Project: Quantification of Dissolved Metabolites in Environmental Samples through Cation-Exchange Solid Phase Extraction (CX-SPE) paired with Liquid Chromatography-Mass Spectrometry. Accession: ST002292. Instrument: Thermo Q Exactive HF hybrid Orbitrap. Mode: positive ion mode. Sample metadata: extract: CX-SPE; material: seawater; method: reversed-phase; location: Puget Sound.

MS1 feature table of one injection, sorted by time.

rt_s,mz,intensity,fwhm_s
475,124.041,1.4e5,54
475,364.191,9.8e4,7
476,186.186,2.0e5,4
476,287.106,1.3e5,3
476,315.138,9.6e4,3
476,282.113,1.6e5,3
476,152.144,8.5e4,3
476,232.191,8.2e4,9
477,198.186,1.3e5,4
477,194.066,8.5e4,5
477,384.181,8.2e4,6
477,266.173,2.3e5,4
477,289.249,1.9e5,4
477,331.133,1.2e5,5
477,319.139,9.5e4,3
477,180.175,8.2e4,4
477,267.102,7.9e4,9
477,364.197,7.5e4,3
477,182.599,7.5e4,4
477,206.154,3.2e5,5
478,306.026,1.2e5,7
478,109.102,7.5e4,11
478,247.166,2.1e5,3
478,292.223,1.2e5,4
478,261.113,9.4e4,3
478,269.148,2.2e5,3
478,196.597,1.9e5,3
478,213.149,1.7e5,3
478,167.143,1.0e5,3
478,225.544,9.4e4,2
478,310.133,6.6e4,3
479,231.159,4.6e5,3
479,351.160,1.9e5,3
479,176.083,1.9e5,3
479,149.133,8.0e4,3
479,98.995,1.2e5,243
479,197.154,9.1e4,5
479,255.138,9.1e4,3
480,192.566,1.6e5,3
480,101.985,1.3e5,249
480,245.079,4.3e5,4
480,190.050,2.2e5,5
480,268.155,1.9e5,4
480,319.133,7.2e4,6
481,179.107,2.2e5,4
481,421.049,1.5e5,9
481,131.975,7.2e4,37
481,94.547,7.2e4,17
481,222.092,6.6e4,3
481,223.076,1.2e5,4
481,439.122,7.8e4,2
482,98.513,2.9e5,210
482,199.170,9.8e4,3
482,484.180,9.7e4,4
482,467.153,2.6e5,4
482,449.143,9.5e4,5
483,215.165,2.2e5,3
483,249.091,7.6e4,3
483,219.048,2.1e5,4
483,187.546,1.5e5,4
483,211.054,1.3e5,3
483,141.051,1.2e5,158
483,267.102,1.1e5,3
483,229.123,7.4e4,4
484,239.107,9.3e4,3
484,267.207,7.6e4,16
484,225.091,1.3e5,11
484,167.999,9.7e4,222
485,239.103,1.3e5,3
485,207.560,9.7e4,3
485,235.076,1.4e5,3
485,253.086,1.2e5,3
485,187.047,9.3e4,3
485,478.152,8.6e4,4
485,252.244,1.7e5,10
486,331.191,8.4e4,5
487,255.102,2.8e5,3
487,284.129,1.1e5,21
487,281.999,8.2e4,4
487,225.544,7.2e4,3
487,271.133,9.6e4,4
487,183.140,7.1e4,40
488,245.118,3.1e5,3
488,336.160,8.7e4,5
488,233.118,4.2e5,3
488,285.149,8.1e4,3
488,175.112,7.6e4,4
488,278.176,7.6e4,3
489,181.090,1.6e5,32
489,116.053,6.7e4,23
490,315.150,1.0e5,6
490,94.546,1.2e5,14
490,239.165,1.1e5,3
490,199.170,9.6e4,3
491,184.003,1.2e5,371
491,267.138,1.1e5,3
491,191.107,9.5e4,9
491,187.546,1.3e5,3
493,221.084,1.9e5,3
493,144.139,1.3e5,9
493,257.081,8.0e4,4
493,200.571,2.2e5,3
493,440.153,1.1e5,3
493,297.113,1.6e5,3
493,279.102,1.2e5,3
493,201.091,1.1e5,3
493,423.127,6.5e4,2
496,448.249,9.6e4,3
496,257.169,1.2e5,18
496,239.071,6.9e4,6
496,227.203,6.6e4,8
497,319.133,3.2e5,4
497,209.077,1.5e5,25
497,371.234,7.3e4,5
497,155.994,1.4e5,302
497,209.096,8.8e4,3
497,111.021,4.2e5,72
498,156.984,3.8e5,399
498,255.102,3.2e5,4
498,237.091,3.1e5,4
498,421.049,8.3e4,5
498,231.138,6.9e4,6
498,208.568,6.7e4,3
499,189.091,1.5e5,4
499,341.244,7.9e4,9
499,460.195,1.0e5,11
501,275.165,1.9e5,6
502,412.068,7.6e4,6
502,440.153,2.4e5,3
502,423.127,1.5e5,3
502,111.537,8.2e4,48
502,350.176,8.2e4,6
502,392.135,2.8e5,5
502,102.042,7.7e4,3
502,271.133,7.4e4,6
503,397.090,9.1e4,6
503,364.090,8.9e4,3
503,280.137,7.6e4,3
503,420.166,1.2e5,6
503,261.092,1.2e5,3
503,299.143,1.2e5,3
503,192.583,7.3e4,2
503,208.559,6.9e4,3
504,221.086,8.5e4,3
504,201.570,7.6e4,2
504,247.133,1.1e5,4
505,129.128,7.1e4,3
505,315.160,8.0e4,5
505,175.148,8.5e4,9
506,273.254,3.6e5,8
506,95.086,8.2e4,12
506,267.102,2.0e5,3
506,211.170,1.5e5,8
506,252.244,1.4e5,12
506,193.159,1.3e5,9
507,274.257,7.3e4,7
507,250.178,3.5e5,9
507,269.118,3.2e5,3
507,223.112,2.1e5,3
507,102.092,1.8e5,31
507,442.202,8.1e4,4
507,285.149,7.3e4,3
507,291.100,7.3e4,2
507,314.175,7.3e4,2
507,215.576,6.8e4,3
508,285.113,6.6e4,9
508,186.555,7.9e4,3
508,319.133,1.2e5,6
508,470.233,8.1e4,5
509,207.068,6.9e4,3
509,188.564,3.9e5,3
509,281.118,1.2e5,6
510,253.086,8.7e4,4
510,412.176,7.8e4,4
510,331.133,1.5e5,4
511,201.560,8.4e4,8
511,172.170,4.3e5,3
511,278.011,2.4e5,6
512,191.107,3.2e5,6
513,199.170,1.1e5,4
513,208.568,8.6e4,5
513,237.091,4.4e5,3
513,255.102,3.5e5,3
513,115.958,6.6e4,71
514,246.149,1.5e5,3
515,284.041,3.6e5,12
515,376.270,2.1e5,4
515,273.149,8.3e4,12
515,311.186,1.4e5,8
515,247.133,9.9e4,4
515,320.165,7.4e4,4
516,295.227,2.1e5,6
516,279.138,9.8e4,3
516,277.217,1.0e5,5
517,245.175,4.3e5,3
517,203.605,2.1e5,3
517,365.175,1.6e5,3
517,227.164,1.4e5,3
517,271.003,1.4e5,9
517,183.091,1.7e5,3
517,241.086,6.8e4,32
518,158.981,1.3e5,343
518,335.128,8.2e4,3
518,455.096,1.0e5,4
518,478.172,1.5e5,5
519,450.140,2.7e5,4
519,201.589,7.0e4,3
520,233.154,4.3e5,3
521,188.564,3.6e5,3
521,209.070,3.3e5,1
521,277.180,1.0e5,3
521,222.730,7.2e4,12
522,183.081,2.1e5,3
522,196.041,8.7e4,2
522,91.030,8.4e4,63
522,300.160,3.5e5,3
522,238.123,2.0e5,3
522,209.060,1.1e5,3
522,294.589,1.1e5,2
522,180.066,1.0e5,3
522,334.076,9.8e4,3
522,464.034,8.3e4,3
522,274.083,7.0e4,3
522,375.102,4.1e5,3
522,380.081,3.7e5,3
522,124.041,1.2e5,5
522,197.060,1.2e5,4
522,200.579,1.1e5,3
522,294.596,9.3e4,3
522,418.238,7.2e4,6
522,165.070,6.8e4,64
523,343.296,2.1e5,3
523,319.133,9.3e4,4
523,233.118,9.2e4,3
523,339.054,6.8e4,3
523,194.554,1.2e5,3
523,188.564,3.5e5,2
523,259.133,1.6e5,5
524,314.212,2.9e5,6
524,286.181,9.2e4,5
524,432.239,9.6e4,3
525,227.136,3.8e5,3
525,297.243,3.6e5,3
525,355.246,1.0e5,3
525,239.071,1.0e5,3
525,245.118,7.1e4,5
525,167.070,4.0e5,4
525,279.232,2.6e5,3
525,292.191,1.6e5,3
525,315.254,1.2e5,3
525,149.060,1.0e5,5
525,373.087,1.9e5,3
525,269.118,7.1e4,3
525,121.029,6.6e4,7
526,207.560,3.7e5,3
526,188.564,3.7e5,7
526,265.053,9.4e4,3
526,178.568,6.7e4,4
526,335.128,1.1e5,4
527,216.097,1.2e5,63
527,94.546,1.2e5,5
527,291.136,6.7e4,6
528,353.215,8.8e4,3
529,102.027,8.3e4,3
530,399.211,1.5e5,3
530,331.191,1.2e5,4
531,230.248,1.2e5,7
531,194.554,7.2e4,6
531,271.097,1.0e5,4
531,253.126,8.2e4,3
532,271.133,8.6e4,4
532,376.270,6.8e4,5
533,102.092,1.6e5,4
534,269.118,1.8e5,4
534,251.107,1.1e5,4
534,261.058,9.9e4,3
535,339.153,1.7e5,7
536,308.259,1.3e5,11
536,362.124,8.8e4,7
536,188.564,3.4e5,1
536,239.107,1.1e5,4
537,193.102,1.4e5,2
537,315.188,1.1e5,3
537,192.096,4.4e5,3
537,102.092,1.7e5,9
537,359.243,1.6e5,3
537,313.179,1.4e5,3
537,134.090,6.9e4,3
538,111.021,3.8e5,4
538,474.211,3.3e5,9
538,207.175,1.4e5,5
538,307.097,6.8e4,3
539,433.184,7.2e4,8
539,219.117,2.4e5,3
539,319.133,2.4e5,4
539,222.584,1.3e5,4
539,91.030,9.1e4,18
539,207.607,8.1e4,4
539,328.191,1.4e5,4
539,498.120,7.0e4,3
539,187.094,6.9e4,4
540,202.070,3.8e5,3
540,188.564,3.7e5,4
540,305.115,1.6e5,3
540,172.043,7.7e4,3
540,195.070,4.3e5,3
540,367.086,7.0e4,3
540,95.050,3.6e5,24
540,215.583,8.4e4,3
541,124.041,1.5e5,46
542,223.076,1.4e5,3
542,318.282,9.1e4,4
542,178.991,7.5e4,274
542,437.044,1.1e5,8
543,255.102,2.5e5,4
543,152.036,8.6e4,262
543,253.180,6.9e4,5
543,348.160,6.7e4,10
544,111.021,3.7e5,7
544,188.564,3.1e5,2
544,295.133,8.3e4,4
545,209.190,1.4e5,5
546,158.154,3.2e5,4
546,281.118,1.5e5,3
546,208.615,1.1e5,4
546,263.107,9.9e4,2
546,255.196,7.9e4,5
546,426.207,6.7e4,5
546,188.564,3.5e5,2
546,272.222,1.4e5,4
546,272.259,9.2e4,8
546,254.212,7.9e4,3
548,188.564,3.4e5,2
548,94.546,1.3e5,12
548,440.063,6.7e4,4
549,460.213,1.3e5,3
549,210.612,1.1e5,2
549,234.186,8.4e4,6
549,277.123,6.8e4,5
549,182.033,6.7e4,269
549,102.092,1.5e5,3
549,259.191,1.5e5,2
549,379.191,9.6e4,3
549,287.165,9.5e4,5
549,190.099,8.8e4,3
550,261.149,2.8e5,3
550,339.153,4.0e5,4
551,188.564,3.1e5,3
551,289.176,1.0e5,5
551,334.234,8.0e4,5
551,318.301,7.1e4,3
551,205.123,6.5e4,5
551,440.171,1.9e5,5
551,295.191,1.7e5,5
551,332.137,7.7e4,5
552,448.219,3.6e5,3
552,476.250,1.6e5,3
552,431.192,1.4e5,3
552,331.133,2.6e5,6
552,453.174,9.8e4,4
552,243.138,7.3e4,3
553,114.039,7.2e4,24
554,253.086,1.5e5,4
555,102.092,1.6e5,4
556,217.123,9.0e4,4
556,285.149,6.5e4,4
556,307.911,8.3e4,125
557,276.102,7.5e4,3
558,102.092,1.6e5,4
558,142.034,1.6e5,214
558,460.195,1.4e5,7
558,119.090,6.7e4,146
559,273.262,8.2e4,4
560,188.564,3.4e5,9
560,243.138,8.3e4,4
560,272.259,4.4e5,4
561,188.564,3.5e5,5
561,274.036,7.8e4,4
561,304.191,1.7e5,4
561,102.092,1.5e5,1
562,498.177,1.3e5,5
562,343.133,7.0e4,4
563,253.123,3.0e5,3
563,109.042,8.0e4,108
563,242.177,1.3e5,9
563,418.238,7.7e4,5
563,197.096,7.7e4,3
564,348.218,3.4e5,3
564,222.584,1.2e5,3
564,328.191,9.3e4,3
565,170.097,3.9e5,3
565,237.128,2.7e5,3
565,305.115,1.0e5,3
566,288.254,2.6e5,4
566,209.077,1.3e5,37
566,188.564,3.5e5,3
566,95.050,3.2e5,7
566,301.180,2.6e5,3
566,102.041,8.9e4,2
567,102.027,8.3e4,6
